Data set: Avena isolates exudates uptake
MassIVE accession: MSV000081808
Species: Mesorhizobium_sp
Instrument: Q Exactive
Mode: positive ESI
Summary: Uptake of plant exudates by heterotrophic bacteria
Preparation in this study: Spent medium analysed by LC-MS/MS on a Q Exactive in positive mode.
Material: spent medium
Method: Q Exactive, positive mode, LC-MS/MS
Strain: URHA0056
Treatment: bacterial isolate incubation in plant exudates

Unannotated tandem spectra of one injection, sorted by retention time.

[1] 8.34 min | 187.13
187.1270:100 142.0688:2 130.9391:2 105.0489:3 104.9930:39 88.0224:89 83.0864:10

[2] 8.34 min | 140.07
140.0687:26 134.9970:81 116.9866:100 98.9762:85 74.0975:11 71.9529:4 56.9659:11

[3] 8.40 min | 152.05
152.0479:100 141.0993:2 89.0606:3 59.0741:19 58.0662:15 56.9664:2

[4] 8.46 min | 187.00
142.0693:6 130.9386:3 104.9931:44 88.0225:100 83.0867:10

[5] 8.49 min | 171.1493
171.1499:100 125.1081:1 114.9623:2 89.0719:53 83.0865:5 72.0454:24

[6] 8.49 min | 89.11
72.0818:100 72.0454:17 71.0695:5 70.0662:28

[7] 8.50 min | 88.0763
88.0766:100 72.0818:15 72.0454:3 70.0662:26

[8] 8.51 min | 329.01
278.2061:3 252.9979:15 251.0011:4 247.0056:20 176.9901:17 174.9930:40 167.0507:3 136.9231:3 113.0142:3 111.0655:3 104.9931:19 98.9850:100 96.9221:2 77.0173:3 73.0262:3

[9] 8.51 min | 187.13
187.1271:100 142.0686:6 130.9391:3 105.0489:2 104.9932:37 88.0225:85 83.0864:11

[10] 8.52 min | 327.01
251.0021:23 174.9930:72 161.9079:4 98.9850:100 61.0022:3

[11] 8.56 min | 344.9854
344.9851:14 310.6675:2 262.9826:100 151.0526:2 143.9942:2 104.9932:89 92.0722:3

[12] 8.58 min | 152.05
152.0479:100 59.0740:15 58.0663:11 50.0553:2

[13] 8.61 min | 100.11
100.1130:32 84.0900:4 83.0865:100 75.9423:2 71.9529:16 60.0453:3 59.0615:77 58.0299:3 56.9659:41 55.0554:37

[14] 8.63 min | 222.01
197.8939:7 180.9799:13 176.0241:9 158.0129:100 153.0087:8 140.0025:52 134.9971:75 116.9866:93 98.9762:95 83.0609:6 82.0242:6 71.8791:6 62.9828:25

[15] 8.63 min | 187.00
142.0693:7 134.9975:2 130.9390:4 116.9866:2 105.0490:3 104.9932:40 88.0225:100 83.0865:16

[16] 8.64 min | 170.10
170.0972:100 125.1076:2 114.9622:3 93.0583:4 89.0720:68 86.0088:2 83.0867:10 72.0454:27

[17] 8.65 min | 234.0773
234.0778:100 193.1332:2 179.1086:2 146.8503:2 144.9936:94 112.0741:26

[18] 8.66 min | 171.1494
171.1500:100 114.9620:1 89.0719:54 83.0863:7 72.0455:29

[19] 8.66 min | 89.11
73.0852:4 72.0818:100 72.0454:17 71.0696:3 70.0662:29

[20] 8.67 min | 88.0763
88.0767:100 72.9992:1 72.0818:18 72.0456:3 71.0696:1 70.0662:29

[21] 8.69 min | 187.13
187.1272:100 143.0083:2 142.0694:4 134.9969:3 130.9393:3 105.0492:3 104.9931:46 88.0225:98 83.0865:13

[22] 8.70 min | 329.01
268.2280:3 252.9979:6 247.0057:27 212.8677:4 176.9899:13 174.9929:33 113.1116:3 104.9933:30 98.9850:100 73.0635:2

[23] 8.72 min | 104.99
88.0767:100 70.0661:38 60.0818:21 58.0663:22 53.0397:21 52.9865:12

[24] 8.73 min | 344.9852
344.9853:12 307.0290:2 263.9850:3 262.9826:100 186.9940:2 180.9800:3 104.9931:83

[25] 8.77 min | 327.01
327.0092:3 251.0008:21 174.9932:61 98.9851:100 90.9584:3

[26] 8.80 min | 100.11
100.1131:35 83.0866:100 71.9529:30 59.9317:3 59.0615:85 56.9659:54 55.0554:38

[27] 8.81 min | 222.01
198.9889:7 180.9795:11 176.0231:10 161.9939:6 158.0130:100 140.0024:37 134.9970:55 116.9866:88 98.9762:75 62.9828:27 53.0140:4

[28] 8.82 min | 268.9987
244.9387:2 234.9593:2 212.0966:10 186.9958:24 104.9931:100

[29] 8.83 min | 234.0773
234.0778:100 144.9936:92 112.0740:21 88.0223:4

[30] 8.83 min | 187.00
142.0692:8 134.9967:3 130.9389:3 116.9863:3 105.0486:3 104.9931:42 88.0225:100 83.0866:17

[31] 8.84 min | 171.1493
171.1499:100 114.9621:2 89.0719:55 83.0865:7 72.0454:25

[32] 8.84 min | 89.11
73.0852:3 72.0818:100 72.0455:15 70.0662:28

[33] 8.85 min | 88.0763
88.0766:100 72.0818:16 72.0454:2 70.0662:29 68.0504:1

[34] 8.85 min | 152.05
152.0479:100 135.0560:4 59.0742:19 58.0663:14

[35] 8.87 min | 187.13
187.1272:100 142.0690:5 134.9969:2 130.9391:2 116.9861:2 105.0487:3 104.9932:41 88.0225:85 83.0868:13

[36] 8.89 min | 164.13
164.1289:73 160.0462:19 142.0356:100 137.0301:9 124.0252:9 120.1027:5 119.9796:3 119.0197:31 102.0920:4 101.0091:6

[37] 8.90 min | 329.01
252.9980:3 251.0015:4 247.0046:17 207.9669:2 176.9901:16 174.9928:33 104.9933:22 98.9851:100 88.8610:3

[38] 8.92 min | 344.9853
344.9854:11 263.9857:3 262.9825:100 104.9931:72

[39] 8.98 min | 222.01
198.9881:7 185.9846:5 180.9789:8 176.0235:6 174.8129:5 158.0132:100 153.0080:7 140.0024:54 134.9971:64 116.9866:82 98.9762:81 62.9827:21

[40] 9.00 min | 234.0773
234.0777:100 163.0036:3 144.9936:94 112.0740:24

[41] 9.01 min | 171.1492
171.1499:100 114.9619:2 89.0719:54 83.0865:4 72.0454:26 55.0556:1

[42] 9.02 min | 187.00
142.0691:3 105.0486:4 104.9931:43 88.0225:100 83.0864:10

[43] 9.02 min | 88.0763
88.0766:100 72.0818:19 72.0455:4 70.0662:30 68.0506:1

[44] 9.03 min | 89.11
73.0851:3 72.0818:100 72.0454:18 71.0695:3 70.0662:29

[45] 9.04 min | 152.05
152.0479:100 89.0602:2 72.9820:2 65.0445:2 59.0741:16 58.0662:12

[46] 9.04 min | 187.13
187.1271:100 142.0694:6 134.9968:3 130.9392:3 116.9866:3 105.0494:3 104.9931:38 98.9761:2 88.0225:83 83.0865:12 57.0709:2

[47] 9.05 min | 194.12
194.1182:100 153.0281:2 149.0601:4 135.0449:17 89.0606:10 58.0663:9

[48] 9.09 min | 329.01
311.2639:2 259.9626:2 252.9973:13 247.0039:26 205.0940:3 176.9901:18 174.9926:34 104.9930:27 98.9850:100

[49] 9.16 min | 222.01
198.9901:6 192.0691:5 180.9795:8 176.0245:8 167.9831:4 165.1561:4 158.0130:100 153.0069:5 149.0246:5 140.0026:35 134.9971:48 116.9867:68 98.9763:53 80.1027:4 62.9828:10

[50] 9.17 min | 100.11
100.1130:38 83.0865:97 71.9529:34 67.9878:4 60.0457:6 59.0615:100 56.9659:71 55.0555:43

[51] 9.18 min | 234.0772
234.0778:100 193.1318:2 163.0044:3 144.9936:81 139.0652:2 112.0740:23 88.0223:2 61.9848:2

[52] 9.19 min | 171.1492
171.1500:100 114.9622:2 89.0719:54 83.0865:6 72.0455:24

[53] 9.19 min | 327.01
251.0014:23 174.9931:68 98.9850:100 89.9544:3

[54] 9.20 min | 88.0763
88.0766:100 72.0818:19 72.0454:3 70.0662:29

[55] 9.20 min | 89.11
72.0818:100 72.0455:17 71.0695:4 70.0662:28

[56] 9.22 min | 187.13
187.1272:100 142.0692:2 130.9389:3 116.9866:2 105.0492:2 104.9931:28 88.0225:82 83.0865:13

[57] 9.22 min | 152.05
152.0478:100 59.0740:17 58.0662:13

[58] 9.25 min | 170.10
170.0972:100 114.9625:3 111.0924:2 92.0502:3 89.0719:64 83.0864:10 72.0454:34 57.0122:2

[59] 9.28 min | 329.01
329.0083:3 252.9978:6 251.0027:4 247.0048:12 176.9899:12 174.9928:35 123.0546:2 104.9929:18 98.9850:100 63.0907:2

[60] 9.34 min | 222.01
182.7910:6 180.9790:10 176.0242:8 158.0131:100 153.0074:6 140.0024:73 134.9971:69 116.9867:95 98.9762:92 62.9828:24

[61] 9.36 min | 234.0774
234.0778:100 193.1329:2 144.9936:89 112.0742:22 109.0509:2

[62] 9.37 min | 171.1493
171.1499:100 125.1077:1 89.0719:50 83.0865:6 72.0455:22

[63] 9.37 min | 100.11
100.1129:28 83.0865:79 71.9531:29 60.0456:4 59.0615:100 56.9659:47 56.0253:2 55.0554:37
